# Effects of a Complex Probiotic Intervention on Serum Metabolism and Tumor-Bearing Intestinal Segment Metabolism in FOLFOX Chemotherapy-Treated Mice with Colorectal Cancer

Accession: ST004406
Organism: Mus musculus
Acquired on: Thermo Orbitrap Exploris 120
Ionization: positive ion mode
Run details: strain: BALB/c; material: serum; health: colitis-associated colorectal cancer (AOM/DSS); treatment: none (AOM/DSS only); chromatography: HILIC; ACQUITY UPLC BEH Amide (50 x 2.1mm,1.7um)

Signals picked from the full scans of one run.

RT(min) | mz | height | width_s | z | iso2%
0.32 | 819.569 | 5.1e5 | 3 | - | -
0.34 | 799.670 | 2.9e6 | 3 | 1 | -
0.34 | 803.602 | 1.1e6 | 3 | - | -
0.34 | 802.672 | 5.4e5 | 3 | - | -
0.35 | 729.593 | 2.0e6 | 3 | - | -
0.35 | 259.152 | 1.6e6 | 5 | - | -
0.35 | 901.805 | 1.6e6 | 3 | 1 | 22
0.35 | 689.559 | 1.2e6 | 3 | - | -
0.35 | 757.623 | 1.1e6 | 3 | - | -
0.35 | 835.663 | 1.1e6 | 3 | 1 | -
0.35 | 78.175 | 1.0e6 | 3 | - | -
0.35 | 90.410 | 8.0e5 | 3 | - | -
0.35 | 140.118 | 6.0e5 | 4 | - | -
0.35 | 717.592 | 4.8e5 | 3 | - | -
0.35 | 78.287 | 3.9e5 | 3 | - | -
0.35 | 838.569 | 2.4e5 | 3 | - | -
0.36 | 701.560 | 2.6e6 | 3 | 1 | -
0.36 | 799.544 | 2.5e6 | 5 | 1 | -
0.36 | 725.560 | 1.3e6 | 3 | - | -
0.36 | 876.797 | 1.0e6 | 3 | 1 | -
0.36 | 86.096 | 9.4e5 | 7 | - | -
0.36 | 848.768 | 4.2e5 | 3 | - | -
0.36 | 148.060 | 4.1e5 | 6 | - | -
0.36 | 727.577 | 4.1e5 | 3 | - | -
0.36 | 104.107 | 3.5e5 | 6 | - | -
0.36 | 130.159 | 2.6e5 | 12 | - | -
0.37 | 295.212 | 1.4e6 | 5 | - | -
0.37 | 172.133 | 1.3e6 | 5 | - | -
0.37 | 703.214 | 3.3e5 | 3 | - | -
0.37 | 275.126 | 3.2e5 | 3 | - | -
0.37 | 117.091 | 2.9e5 | 3 | - | -
0.37 | 778.233 | 2.1e5 | 3 | - | -
0.38 | 193.143 | 7.9e5 | 4 | - | -
0.38 | 610.184 | 5.3e5 | 13 | 1 | -
0.38 | 99.055 | 5.0e5 | 13 | - | -
0.38 | 235.108 | 4.1e5 | 4 | - | -
0.38 | 87.055 | 3.1e5 | 9 | - | -
0.38 | 74.060 | 2.9e5 | 11 | - | -
0.38 | 113.046 | 2.7e5 | 3 | - | -
0.38 | 113.071 | 2.3e5 | 3 | - | -
0.38 | 205.097 | 2.2e5 | 4 | - | -
0.39 | 281.196 | 2.8e6 | 3 | - | -
0.39 | 316.145 | 2.0e6 | 3 | - | -
0.39 | 137.071 | 1.8e6 | 3 | - | -
0.39 | 381.312 | 1.5e6 | 3 | - | -
0.39 | 405.156 | 1.4e6 | 3 | - | -
0.39 | 114.066 | 9.7e5 | 7 | - | -
0.39 | 298.223 | 9.5e5 | 3 | - | -
0.39 | 106.065 | 9.3e5 | 3 | - | -
0.39 | 148.039 | 9.1e5 | 3 | - | -
0.39 | 132.044 | 7.2e5 | 5 | - | -
0.39 | 314.129 | 6.6e5 | 4 | - | -
0.39 | 336.134 | 6.5e5 | 3 | - | -
0.39 | 293.129 | 5.7e5 | 3 | - | -
0.39 | 303.178 | 5.6e5 | 3 | - | -
0.39 | 299.118 | 5.4e5 | 3 | - | -
0.39 | 313.145 | 5.0e5 | 3 | - | -
0.39 | 132.102 | 5.0e5 | 13 | - | -
0.39 | 356.264 | 4.8e5 | 6 | - | -
0.39 | 526.432 | 4.5e5 | 5 | - | -
0.39 | 570.458 | 4.4e5 | 6 | - | -
0.39 | 330.124 | 4.2e5 | 5 | - | -
0.39 | 584.474 | 4.2e5 | 9 | - | -
0.39 | 614.484 | 4.0e5 | 5 | - | -
0.39 | 339.238 | 3.4e5 | 3 | - | -
0.39 | 227.175 | 3.1e5 | 3 | - | -
0.39 | 628.500 | 3.0e5 | 3 | - | -
0.39 | 540.447 | 2.9e5 | 11 | - | -
0.39 | 482.405 | 2.7e5 | 11 | - | -
0.39 | 104.071 | 2.2e5 | 4 | - | -
0.40 | 117.102 | 3.0e6 | 3 | - | -
0.40 | 343.226 | 2.7e6 | 3 | - | -
0.40 | 255.065 | 2.7e6 | 2 | - | -
0.40 | 245.136 | 2.0e6 | 5 | - | -
0.40 | 179.128 | 2.0e6 | 3 | - | -
0.40 | 220.108 | 2.0e6 | 5 | - | -
0.40 | 219.076 | 2.0e6 | 3 | - | -
0.40 | 146.060 | 1.8e6 | 3 | - | -
0.40 | 157.076 | 1.8e6 | 5 | - | -
0.40 | 172.087 | 1.6e6 | 12 | - | -
0.40 | 88.076 | 1.5e6 | 13 | - | -
0.40 | 321.243 | 1.3e6 | 3 | - | -
0.40 | 345.243 | 1.1e6 | 3 | - | -
0.40 | 159.092 | 1.1e6 | 4 | - | -
0.40 | 329.140 | 1.0e6 | 6 | 1 | -
0.40 | 199.108 | 9.5e5 | 3 | - | -
0.40 | 103.075 | 9.5e5 | 4 | - | -
0.40 | 261.110 | 7.0e5 | 3 | - | -
0.40 | 149.071 | 6.1e5 | 10 | - | -
0.40 | 466.353 | 5.9e5 | 3 | - | -
0.40 | 201.110 | 3.8e5 | 4 | - | -
0.40 | 147.055 | 3.6e5 | 11 | - | -
0.40 | 311.129 | 3.4e5 | 4 | - | -
0.40 | 161.117 | 3.2e5 | 5 | - | -
0.40 | 658.510 | 3.2e5 | 6 | - | -
0.40 | 144.102 | 2.7e5 | 11 | - | -
0.40 | 556.442 | 2.3e5 | 5 | - | -
0.40 | 306.124 | 2.2e5 | 10 | - | -
0.40 | 334.119 | 1.9e5 | 6 | - | -
0.41 | 327.232 | 2.7e6 | 3 | 1 | -
